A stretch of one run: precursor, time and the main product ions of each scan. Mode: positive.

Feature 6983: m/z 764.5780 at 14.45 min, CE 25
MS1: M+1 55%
102.1286 1000
228.7349 51

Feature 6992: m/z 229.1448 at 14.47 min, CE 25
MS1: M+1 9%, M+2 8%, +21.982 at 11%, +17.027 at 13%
81.0708 113
83.0863 74
90.9775 70
95.0866 73
109.0658 79
109.1020 1000
119.0863 94
123.0810 144
123.1181 61
127.0763 48
137.0604 180
137.0964 59
141.0912 41
147.1176 81
151.0762 131
155.1075 104
165.0919 44
169.0867 114
173.0818 83
173.1181 376
187.0977 89
212.9806 44
229.1437 732

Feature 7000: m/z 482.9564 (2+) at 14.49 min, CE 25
89.0606 59
133.0865 80
140.1441 380
283.1767 134
288.9233 46
413.3880 42
482.9558 446
825.7675 1000

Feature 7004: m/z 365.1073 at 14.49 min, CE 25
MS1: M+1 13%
90.9775 35
144.8845 15
160.1526 16
168.0382 15
176.8069 14
183.1643 17
203.0527 38
365.1052 1000

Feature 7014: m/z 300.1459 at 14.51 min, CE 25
75.0343 18
81.0710 11
89.0605 13
97.1021 12
133.0870 13
230.7917 14
265.1807 15
282.1355 14
300.1456 1000

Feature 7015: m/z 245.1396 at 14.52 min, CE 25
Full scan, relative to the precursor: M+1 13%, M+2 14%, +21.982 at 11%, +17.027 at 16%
79.0556 113
81.0710 149
83.0865 203
97.1020 389
107.0862 163
111.0449 104
120.9702 76
121.1016 79
125.0970 934
133.1023 109
139.0759 86
143.1074 132
147.0801 93
153.0915 139
161.1337 92
163.1494 100
171.1022 184
175.0967 87
175.1494 125
189.1131 1000
203.1287 162
227.1276 174
245.1379 992

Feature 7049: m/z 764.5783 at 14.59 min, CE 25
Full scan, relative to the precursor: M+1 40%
102.1287 1000
301.5288 62
301.5663 55

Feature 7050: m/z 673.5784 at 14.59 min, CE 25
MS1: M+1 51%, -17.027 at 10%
79.9653 20
109.9507 17
339.2932 27
673.5770 1000

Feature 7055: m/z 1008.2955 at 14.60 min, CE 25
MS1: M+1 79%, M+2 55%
168.0386 1000
396.4855 752
470.8695 795
809.6439 910

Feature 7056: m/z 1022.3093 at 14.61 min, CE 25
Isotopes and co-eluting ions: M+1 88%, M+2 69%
110.9364 929
139.8747 805
432.6945 871
474.4986 824
845.1426 979
886.0757 1000

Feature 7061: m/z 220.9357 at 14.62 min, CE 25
90.9776 1000

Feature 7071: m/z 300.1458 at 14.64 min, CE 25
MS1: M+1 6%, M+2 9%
75.0385 12
80.9480 10
81.0705 17
89.0607 23
133.0870 12
139.0757 11
210.9535 12
237.1489 14
255.2301 13
265.1479 12
265.1802 17
265.2129 15
300.1455 1000

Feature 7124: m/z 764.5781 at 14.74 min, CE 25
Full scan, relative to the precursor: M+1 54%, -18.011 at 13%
102.1286 1000

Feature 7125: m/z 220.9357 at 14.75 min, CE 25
90.9776 1000
175.1134 42

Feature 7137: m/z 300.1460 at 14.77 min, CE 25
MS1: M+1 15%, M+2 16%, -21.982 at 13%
75.0384 15
81.0711 10
89.0604 19
133.0862 16
138.0556 13
140.1169 11
265.2175 21
300.1456 1000

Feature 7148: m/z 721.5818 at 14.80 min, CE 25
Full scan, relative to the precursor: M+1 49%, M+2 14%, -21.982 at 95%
347.2945 48
397.2763 945
721.5817 1000

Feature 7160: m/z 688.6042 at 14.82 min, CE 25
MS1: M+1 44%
89.0604 176
102.1284 384
133.0860 293
177.1139 170
200.2484 144
230.1026 179
244.1841 172
361.0244 254
397.0664 160
483.3688 216
620.5310 157
688.5999 1000

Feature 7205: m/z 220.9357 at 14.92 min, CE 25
90.9775 1000
161.0960 40
203.1071 50
203.1807 46

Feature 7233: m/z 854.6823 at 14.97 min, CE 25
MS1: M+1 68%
197.2112 132
202.2043 132
230.2655 183
346.0150 133
357.9922 138
466.8082 122
552.5087 516
553.5084 267
579.5396 317
580.5428 1000
581.5419 614
625.6464 127

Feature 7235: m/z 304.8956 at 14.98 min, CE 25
90.9776 1000
236.9084 99

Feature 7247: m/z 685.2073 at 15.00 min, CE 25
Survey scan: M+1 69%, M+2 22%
91.0580 247
97.1031 86
100.9504 88
167.0557 199
168.0592 78
223.0650 95
225.0426 170
238.8358 85
239.0959 295
240.0965 128
285.0096 146
286.0145 82
299.0624 151
355.0695 271
356.0744 421
359.0298 1000
360.0307 862
383.3172 553
384.3328 81
411.3492 522
429.0907 345
430.0930 584
551.5032 96
579.5358 290
616.7429 93

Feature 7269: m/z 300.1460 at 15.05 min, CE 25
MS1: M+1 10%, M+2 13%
75.0342 10
89.0606 17
95.0863 15
109.1013 14
133.0864 19
228.9366 17
265.1816 23
265.2162 18
283.2263 11
300.1454 1000

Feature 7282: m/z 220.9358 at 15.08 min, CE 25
90.9775 1000
161.1333 40
203.1078 52
203.1804 45

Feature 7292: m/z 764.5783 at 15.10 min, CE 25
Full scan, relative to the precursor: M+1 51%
102.1286 1000

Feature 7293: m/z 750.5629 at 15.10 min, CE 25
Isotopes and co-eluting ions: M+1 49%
88.1130 1000

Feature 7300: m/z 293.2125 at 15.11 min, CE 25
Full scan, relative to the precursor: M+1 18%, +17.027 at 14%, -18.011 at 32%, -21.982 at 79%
79.0552 42
81.0708 127
90.9777 147
95.0864 120
105.0700 51
107.0864 72
109.1021 75
121.1024 75
123.0812 106
123.1179 74
131.0864 66
133.1019 73
135.0815 69
135.1169 48
147.1176 52
149.0971 113
153.9226 52
156.9494 131
163.1125 88
164.9215 117
173.1325 65
177.0927 44
179.1081 54
179.1439 46
193.1593 52
224.9308 47
247.2072 142
257.1898 108
265.2166 53
275.1677 79
275.2018 603
293.2108 1000

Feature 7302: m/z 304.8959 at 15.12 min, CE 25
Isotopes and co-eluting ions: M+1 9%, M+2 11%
90.9776 1000
236.9075 70

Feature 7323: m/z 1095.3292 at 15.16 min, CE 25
110.9053 854
110.9314 1000
153.1373 764
207.9227 935
452.4460 822
484.8761 854
631.2751 978

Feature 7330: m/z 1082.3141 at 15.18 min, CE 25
75.0313 901
332.0278 823
515.3547 1000
737.3879 913

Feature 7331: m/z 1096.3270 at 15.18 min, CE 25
168.0477 994
317.6641 990
344.8506 898
376.0036 925
419.0136 979
556.0193 1000
685.6483 965
832.5278 964

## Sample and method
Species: Mus musculus
Instrument: Thermo Q Exactive Plus Orbitrap
Run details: treatment: high-fat diet; time: 16 weeks; method: positive mode, reversed phase C18; material: liver; genotype: wild type; chromatography: Reversed phase; ACQUITY UPLC CSH C18 (100 x 2.1mm,1.7um)
Dataset: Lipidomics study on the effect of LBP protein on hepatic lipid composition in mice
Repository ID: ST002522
